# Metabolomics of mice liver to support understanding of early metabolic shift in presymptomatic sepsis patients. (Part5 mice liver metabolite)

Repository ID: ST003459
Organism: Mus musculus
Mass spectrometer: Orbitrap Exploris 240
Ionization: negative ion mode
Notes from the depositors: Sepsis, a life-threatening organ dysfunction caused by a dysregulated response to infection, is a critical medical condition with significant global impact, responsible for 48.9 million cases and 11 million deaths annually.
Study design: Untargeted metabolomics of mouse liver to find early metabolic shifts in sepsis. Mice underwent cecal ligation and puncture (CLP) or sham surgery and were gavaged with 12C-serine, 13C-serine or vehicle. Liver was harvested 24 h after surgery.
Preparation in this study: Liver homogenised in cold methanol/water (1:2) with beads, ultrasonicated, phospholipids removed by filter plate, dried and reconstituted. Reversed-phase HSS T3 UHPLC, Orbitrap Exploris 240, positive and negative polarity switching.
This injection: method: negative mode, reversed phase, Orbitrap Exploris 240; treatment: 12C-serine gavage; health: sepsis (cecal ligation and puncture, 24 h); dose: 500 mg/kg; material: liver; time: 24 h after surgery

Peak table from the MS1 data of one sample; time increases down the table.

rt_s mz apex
395 416.144 4.6e4
395 599.198 2.6e5
395 316.188 1.7e5
395 931.453 1.7e5
395 531.210 1.4e5
395 548.200 1.2e5
395 544.188 1.2e5
395 514.300 1.1e5
395 431.215 1.0e5
395 470.310 7.7e4
395 485.204 7.6e4
395 472.058 6.9e4
395 430.181 6.5e4
395 187.007 5.8e4
395 441.129 4.3e4
396 357.164 2.9e5
396 586.268 2.3e5
396 343.096 2.1e5
396 576.239 1.7e5
396 368.036 1.7e5
396 333.068 1.5e5
396 311.159 1.5e5
396 369.044 1.4e5
396 386.098 1.0e5
396 342.088 9.5e4
396 370.033 9.3e4
396 379.146 8.9e4
396 371.041 7.9e4
396 345.096 7.5e4
396 279.148 6.7e4
396 456.081 6.4e4
396 458.211 6.3e4
396 401.071 6.1e4
396 411.084 6.0e4
396 489.027 6.0e4
396 384.099 5.8e4
396 380.196 5.5e4
396 335.065 5.2e4
396 332.060 4.7e4
396 713.422 4.1e4
396 392.050 3.9e4
397 366.146 2.6e5
397 616.312 1.4e5
397 414.186 1.3e5
397 286.177 8.9e4
397 448.170 7.2e4
397 480.139 7.1e4
397 334.177 7.1e4
397 380.183 6.8e4
397 909.035 6.8e4
397 370.153 6.4e4
397 644.305 2.4e5
397 399.273 1.9e5
397 371.266 1.5e5
397 501.247 7.9e4
397 407.193 7.2e4
397 501.219 4.3e4
398 680.816 1.2e5
398 333.113 8.5e4
398 431.251 5.8e4
398 185.082 3.9e4
399 126.881 2.3e5
399 489.124 1.5e5
399 411.108 1.0e5
399 525.341 1.0e5
399 375.131 1.0e5
399 590.244 8.2e4
399 606.333 7.6e4
399 857.956 5.7e4
399 334.123 2.1e5
399 326.209 1.9e5
399 371.230 1.9e5
399 430.181 1.3e5
399 485.223 1.2e5
399 421.209 1.1e5
399 279.084 1.1e5
399 474.171 1.0e5
399 865.018 7.8e4
399 888.022 5.8e4
399 396.154 5.4e4
399 360.177 5.2e4
399 407.206 3.9e4
400 360.214 1.4e5
400 314.209 1.3e5
400 514.325 1.2e5
400 897.452 1.1e5
400 428.201 1.1e5
400 350.185 1.1e5
400 159.066 1.0e5
400 328.224 9.5e4
400 241.119 6.0e4
400 443.251 4.9e4
400 905.461 4.2e4
401 575.266 2.1e5
401 344.183 1.4e5
401 558.388 1.1e5
401 392.183 1.0e5
401 445.231 9.5e4
401 429.235 8.0e4
401 458.212 6.9e4
